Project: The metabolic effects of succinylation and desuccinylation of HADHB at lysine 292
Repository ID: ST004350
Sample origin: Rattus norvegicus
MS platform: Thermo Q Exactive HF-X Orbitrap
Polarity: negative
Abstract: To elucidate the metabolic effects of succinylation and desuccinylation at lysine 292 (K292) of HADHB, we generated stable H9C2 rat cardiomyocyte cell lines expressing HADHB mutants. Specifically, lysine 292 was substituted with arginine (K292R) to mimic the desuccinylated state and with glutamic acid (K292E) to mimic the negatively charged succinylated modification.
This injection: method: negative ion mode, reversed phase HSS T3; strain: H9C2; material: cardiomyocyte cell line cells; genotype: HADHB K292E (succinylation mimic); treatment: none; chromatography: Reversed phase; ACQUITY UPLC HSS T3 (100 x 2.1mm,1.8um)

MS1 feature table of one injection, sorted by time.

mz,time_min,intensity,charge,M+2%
480.311,7.37,2.4e6,1,-
149.009,7.37,2.4e6,-,-
497.090,7.37,1.8e6,-,-
225.062,7.37,1.4e6,-,-
335.190,7.37,1.3e6,-,-
669.172,7.37,1.0e6,1,-
166.039,7.37,8.1e5,-,-
167.037,7.37,7.4e5,-,-
443.247,7.37,6.8e5,-,-
507.034,7.37,4.5e5,-,-
337.151,7.37,3.9e5,-,-
458.915,7.37,3.8e5,-,-
321.219,7.37,3.7e5,-,-
93.000,7.37,3.4e5,-,-
285.243,7.39,2.0e6,1,-
325.273,7.39,1.2e6,-,-
358.297,7.39,1.1e6,-,-
353.173,7.39,7.7e5,-,-
334.252,7.39,6.4e5,-,-
393.338,7.39,5.9e5,-,-
600.508,7.39,4.0e5,-,-
490.282,7.39,3.6e5,-,-
700.522,7.40,7.7e5,-,-
327.232,7.41,4.4e6,-,-
467.213,7.41,1.2e6,1,-
378.214,7.41,4.5e5,-,-
437.264,7.41,4.0e5,-,-
459.433,7.42,3.6e6,-,-
289.236,7.42,2.4e6,-,-
771.512,7.42,2.0e6,-,-
388.252,7.42,1.8e6,-,-
653.301,7.42,1.4e6,1,-
585.016,7.42,1.4e6,1,-
526.049,7.42,1.2e6,-,-
275.219,7.42,7.3e5,-,-
841.505,7.42,7.1e5,1,-
335.170,7.42,7.0e5,-,-
372.303,7.42,6.5e5,-,-
303.200,7.42,6.2e5,-,-
424.954,7.42,5.9e5,-,-
349.206,7.42,5.8e5,-,-
255.197,7.42,5.2e5,-,-
666.060,7.42,5.0e5,-,-
691.103,7.42,4.9e5,-,-
760.530,7.42,4.8e5,-,-
460.911,7.42,4.4e5,-,-
673.091,7.42,4.2e5,-,-
407.254,7.42,4.0e5,-,-
426.948,7.42,3.7e5,-,-
225.221,7.42,3.6e5,-,-
743.485,7.42,3.4e5,-,-
457.421,7.44,2.0e6,1,-
130.040,7.44,1.8e6,-,-
375.033,7.44,1.7e6,-,-
157.051,7.44,1.4e6,-,-
287.221,7.44,7.5e5,-,-
281.211,7.44,7.5e5,-,-
597.251,7.44,4.8e5,-,-
450.994,7.44,4.7e5,-,-
865.500,7.44,4.6e5,-,-
633.208,7.45,6.7e5,-,-
487.158,7.45,6.1e5,-,-
610.536,7.45,6.1e5,-,-
448.995,7.45,5.7e5,-,-
609.534,7.45,5.7e5,-,-
326.271,7.45,5.5e5,-,-
376.251,7.45,4.8e5,-,-
510.291,7.45,4.4e5,-,-
357.077,7.45,4.2e5,-,-
599.072,7.45,3.8e5,-,-
465.340,7.45,3.7e5,-,-
351.165,7.46,2.4e6,1,-
367.230,7.46,6.1e5,-,-
631.210,7.46,4.8e5,-,-
280.814,7.46,4.3e5,-,-
479.356,7.46,4.1e5,-,-
647.107,7.48,1.3e6,-,-
309.243,7.48,1.1e6,-,-
649.107,7.48,1.0e6,-,-
427.181,7.48,7.9e5,-,-
409.172,7.49,1.1e6,1,-
385.252,7.49,5.1e5,-,-
465.984,7.49,4.7e5,-,-
463.159,7.49,4.4e5,-,-
265.253,7.49,4.0e5,-,-
447.000,7.49,3.5e5,-,-
335.153,7.49,3.5e5,-,-
465.007,7.50,2.4e6,1,-
461.013,7.50,1.6e6,1,-
327.254,7.50,1.3e6,-,-
271.209,7.50,1.2e6,-,-
381.195,7.50,9.8e5,-,-
467.981,7.50,5.1e5,-,-
496.971,7.50,5.0e5,-,-
601.251,7.50,4.6e5,-,-
415.034,7.50,4.0e5,-,-
87.003,7.50,3.7e5,-,-
844.606,7.50,3.4e5,-,-
313.079,7.51,3.7e6,-,-
381.232,7.51,3.0e6,1,-
358.242,7.51,2.1e6,1,-
91.021,7.51,1.2e6,-,-
314.077,7.51,9.8e5,-,-
377.181,7.51,7.0e5,-,-
795.521,7.51,6.4e5,-,-
601.053,7.51,6.1e5,-,-
432.025,7.51,4.6e5,-,-
498.969,7.51,4.5e5,-,-
341.305,7.51,3.9e5,-,-
369.027,7.51,3.8e5,-,-
367.358,7.51,3.8e5,-,-
147.084,7.51,3.5e5,-,-
295.122,7.51,3.4e5,-,-
371.065,7.53,9.3e5,1,-
315.075,7.53,6.7e5,-,-
93.000,7.53,5.0e5,-,-
321.208,7.54,2.4e6,1,-
438.969,7.54,2.2e6,1,-
297.280,7.54,1.6e6,1,-
355.285,7.54,8.3e5,-,-
472.927,7.54,6.2e5,-,-
476.921,7.54,4.7e5,-,-
282.994,7.54,4.2e5,-,-
374.234,7.54,4.0e5,-,-
405.009,7.55,3.1e6,1,84
440.965,7.55,2.5e6,1,47
329.250,7.55,2.4e6,1,-
403.011,7.55,1.6e6,1,-
409.001,7.55,1.4e6,-,-
436.972,7.55,1.2e6,-,-
347.225,7.55,1.1e6,1,-
474.926,7.55,6.5e5,-,-
601.045,7.55,5.8e5,-,-
444.957,7.55,4.3e5,-,-
343.248,7.55,3.7e5,-,-
427.052,7.56,3.2e6,1,-
83.024,7.56,3.1e6,-,-
425.258,7.56,1.1e6,1,-
433.046,7.56,1.0e6,-,-
599.247,7.56,7.5e5,-,-
409.201,7.56,5.4e5,-,-
393.214,7.56,4.1e5,-,-
463.011,7.58,3.0e6,1,-
339.288,7.58,1.5e6,1,-
443.224,7.58,1.4e6,1,46
291.231,7.58,1.4e6,-,-
363.184,7.58,1.1e6,-,-
384.257,7.58,8.6e5,-,-
505.170,7.58,7.6e5,1,-
431.098,7.58,5.1e5,-,-
400.993,7.58,4.2e5,-,-
353.199,7.59,3.7e6,1,8
361.242,7.59,1.4e6,-,-
363.222,7.59,1.3e6,-,-
467.006,7.59,1.2e6,-,-
250.144,7.59,7.9e5,-,-
790.548,7.59,7.1e5,-,-
325.238,7.59,5.0e5,-,-
323.295,7.59,4.5e5,-,-
446.376,7.59,4.2e5,-,-
500.966,7.59,4.1e5,-,-
406.275,7.61,1.1e6,-,-
452.985,7.61,4.2e5,-,-
609.509,7.63,7.0e5,-,-
760.518,7.63,5.4e5,-,-
751.548,7.64,3.0e6,1,-
295.228,7.64,2.8e6,1,-
509.288,7.64,2.1e6,1,-
724.520,7.64,2.1e6,1,-
766.543,7.64,2.0e6,-,-
771.522,7.64,1.9e6,-,-
720.495,7.64,1.8e6,1,-
775.542,7.64,1.7e6,-,-
742.539,7.64,1.7e6,1,-
285.243,7.64,1.6e6,1,-
700.530,7.64,1.6e6,1,-
397.225,7.64,1.6e6,1,-
736.527,7.64,1.3e6,1,-
764.517,7.64,1.2e6,-,-
790.538,7.64,1.1e6,-,-
726.544,7.64,1.1e6,1,-
760.530,7.64,8.2e5,-,-
797.526,7.64,7.2e5,-,-
768.553,7.64,6.3e5,-,-
385.296,7.64,5.7e5,-,-
295.174,7.64,5.7e5,-,-
672.500,7.64,5.3e5,-,-
335.226,7.64,4.7e5,-,-
344.243,7.64,4.4e5,-,-
717.525,7.64,4.3e5,-,-
762.504,7.64,4.3e5,-,-
743.485,7.64,3.8e5,-,-
794.500,7.64,3.6e5,-,-
719.489,7.64,3.6e5,-,-
213.089,7.65,2.8e6,-,-
724.530,7.65,1.2e6,1,-
106.045,7.65,1.1e6,-,-
112.051,7.65,9.1e5,-,-
698.515,7.65,7.6e5,1,-
593.306,7.65,6.0e5,-,-
583.492,7.65,5.9e5,-,-
734.513,7.65,5.1e5,-,-
392.194,7.65,4.9e5,-,-
674.508,7.65,3.7e5,-,-
177.078,7.65,3.5e5,-,-
311.258,7.66,4.5e6,1,-
557.478,7.66,1.4e6,-,-
341.270,7.66,1.4e6,-,-
776.558,7.66,1.4e6,-,-
241.204,7.66,8.1e5,-,-
333.229,7.66,7.5e5,-,-
441.253,7.66,6.2e5,-,-
865.500,7.66,4.1e5,-,-
323.258,7.68,3.0e6,1,-
313.275,7.68,1.8e6,-,-
279.269,7.68,1.4e6,-,-
304.236,7.69,3.8e5,-,-
423.419,7.69,3.5e5,-,-
299.258,7.70,3.3e6,1,-
427.052,7.70,2.1e6,1,-
221.102,7.70,1.8e6,-,-
411.150,7.70,7.8e5,-,-
433.045,7.70,7.7e5,-,-
581.102,7.70,4.7e5,-,-
557.061,7.70,4.6e5,-,-
381.372,7.70,4.0e5,-,-
401.272,7.70,3.9e5,-,-
369.028,7.70,3.5e5,-,-
85.003,7.70,3.4e5,-,-
325.273,7.72,4.5e6,1,-
268.226,7.72,4.2e6,1,-
429.049,7.72,3.1e6,1,55
300.026,7.72,1.7e6,-,-
379.199,7.72,1.7e6,1,-
305.249,7.72,1.3e6,1,-
465.007,7.72,1.3e6,-,-
399.268,7.72,1.2e6,-,-
521.083,7.72,1.0e6,1,66
271.209,7.72,7.1e5,-,-
443.065,7.72,6.2e5,-,-
106.031,7.72,5.7e5,-,-
356.227,7.72,4.9e5,-,-
537.487,7.72,4.2e5,-,-
201.956,7.72,3.6e5,-,-
581.049,7.72,3.4e5,-,-
328.231,7.73,2.8e6,1,-
375.184,7.73,1.9e6,1,-
384.312,7.73,1.0e6,-,-
415.306,7.73,7.4e5,-,-
310.220,7.73,5.8e5,-,-
467.005,7.73,5.2e5,-,-
342.271,7.73,4.3e5,-,-
419.021,7.73,4.2e5,-,-
445.063,7.73,3.7e5,-,-
106.048,7.74,1.4e6,-,-
106.031,7.74,1.4e6,-,-
233.153,7.74,7.7e5,-,-
441.069,7.74,4.4e5,-,-
615.105,7.75,3.4e5,-,-
204.088,7.75,3.4e5,-,-
199.169,7.77,3.8e5,-,-
335.154,7.78,2.0e6,1,-
307.121,7.78,1.6e6,1,-
387.162,7.78,1.2e6,-,-
389.158,7.78,5.9e5,-,-
818.595,7.78,5.4e5,1,-
158.035,7.78,3.5e5,-,-
166.039,7.79,2.3e6,1,-
93.000,7.79,2.2e6,-,-
167.037,7.79,2.0e6,-,-
790.548,7.79,7.8e5,-,-
150.008,7.79,6.0e5,-,-
353.305,7.79,5.4e5,-,-
368.280,7.79,4.1e5,-,-
151.005,7.79,4.1e5,-,-
314.078,7.81,4.8e6,-,-
297.047,7.81,3.6e6,1,14
315.074,7.81,2.8e6,1,-
339.325,7.81,2.3e6,1,-
719.148,7.81,1.6e6,1,91
571.112,7.81,1.5e6,1,78
112.051,7.81,1.3e6,-,-
225.062,7.81,1.2e6,-,-
179.056,7.81,7.1e5,-,-
797.526,7.81,5.2e5,-,-
341.307,7.81,4.4e5,-,-
243.062,7.81,3.9e5,-,-
133.040,7.81,3.9e5,-,-
151.025,7.81,3.8e5,-,-
743.191,7.81,3.7e5,-,-
375.360,7.82,4.8e5,-,-
268.238,7.82,4.4e5,-,-
92.021,7.82,3.8e5,-,-
116.024,7.83,2.7e6,-,-
158.046,7.83,1.7e6,-,-
252.100,7.83,1.4e6,-,-
188.094,7.83,1.3e6,-,-
183.067,7.83,1.1e6,-,-
161.082,7.83,9.7e5,-,-
142.040,7.83,6.9e5,-,-
134.059,7.83,6.0e5,-,-
123.055,7.83,6.0e5,-,-
99.019,7.83,4.9e5,-,-
322.275,7.83,4.7e5,-,-
224.093,7.83,4.2e5,-,-
138.066,7.83,3.8e5,-,-
195.066,7.83,3.7e5,-,-
120.055,7.84,4.5e6,1,-
92.024,7.84,4.5e6,-,-
124.051,7.84,2.5e6,-,-
107.024,7.84,2.1e6,-,-
104.025,7.84,1.7e6,-,-
157.122,7.84,1.6e6,-,-
108.019,7.84,1.5e6,-,-
93.008,7.84,1.1e6,-,-
150.030,7.84,7.4e5,-,-
96.008,7.84,7.1e5,-,-
95.024,7.84,6.0e5,-,-
82.029,7.84,5.6e5,-,-
141.016,7.84,5.3e5,-,-
150.066,7.84,4.5e5,-,-
242.176,7.86,3.7e6,1,-
355.284,7.86,2.3e6,-,-
365.342,7.86,2.2e6,1,-
313.237,7.86,1.4e6,-,-
331.264,7.86,8.6e5,-,-
381.336,7.86,8.3e5,-,-
340.286,7.86,6.7e5,-,-
368.317,7.86,4.5e5,-,-
293.248,7.86,4.1e5,-,-
285.225,7.86,4.0e5,-,-
303.232,7.87,3.3e6,1,-
313.274,7.87,1.1e6,-,-
411.151,7.88,1.0e6,-,-
118.040,7.89,4.4e6,-,-
164.045,7.89,5.5e5,-,-
121.051,7.91,3.3e6,-,-
269.212,7.91,2.1e6,-,-
323.258,7.91,2.0e6,-,-
122.035,7.91,1.9e6,-,-
255.192,7.91,1.8e6,-,-
309.243,7.91,1.5e6,-,-
108.039,7.91,1.1e6,-,-
156.056,7.91,9.1e5,-,-
187.062,7.91,8.4e5,-,-
790.536,7.91,8.4e5,-,-
339.255,7.91,6.4e5,-,-
266.116,7.91,5.4e5,-,-
473.348,7.91,5.3e5,-,-
383.351,7.91,4.7e5,-,-
106.980,7.92,4.7e6,-,-
390.268,7.92,2.4e6,1,-
355.158,7.92,2.4e6,1,-
700.522,7.92,1.0e6,-,-
797.538,7.92,8.3e5,-,-
279.269,7.92,8.2e5,-,-
349.241,7.92,6.3e5,-,-
822.531,7.92,5.8e5,-,-
449.056,7.92,3.8e5,-,-
315.254,7.93,3.5e6,1,-
291.210,7.93,2.8e6,-,-
339.289,7.93,2.6e6,1,-
474.361,7.93,1.8e6,1,-
771.513,7.93,1.8e6,-,-
766.533,7.93,1.5e6,-,-
343.250,7.93,1.2e6,-,-
721.129,7.93,1.2e6,1,96
820.522,7.93,1.1e6,-,-
381.231,7.93,9.4e5,-,-
841.505,7.93,7.5e5,-,-
293.207,7.93,7.5e5,-,-
401.271,7.93,6.8e5,-,-
135.894,7.93,6.0e5,-,-
818.507,7.93,5.6e5,-,-
329.268,7.93,5.3e5,-,-
174.022,7.93,5.0e5,-,-
446.331,7.95,3.1e6,1,-
337.276,7.95,2.6e6,-,-
325.274,7.95,1.8e6,-,-
268.227,7.95,1.5e6,-,-
136.891,7.95,1.5e6,-,-
472.347,7.95,1.4e6,-,-
572.483,7.95,1.1e6,-,-
569.511,7.95,1.0e6,-,-
301.015,7.95,9.2e5,-,-
759.517,7.95,8.8e5,-,-
546.419,7.95,8.7e5,-,-
270.251,7.95,8.1e5,-,-
583.039,7.95,6.0e5,-,-
356.264,7.95,5.8e5,-,-
254.167,7.95,5.0e5,-,-
395.261,7.95,4.6e5,-,-
256.304,7.96,6.3e5,-,-
743.485,7.96,5.3e5,-,-
367.321,7.96,3.8e5,-,-
213.089,7.97,4.4e6,-,-
198.078,7.97,4.0e6,-,-
225.089,7.97,3.7e6,-,-
184.062,7.97,2.8e6,-,-
212.094,7.97,2.5e6,-,-
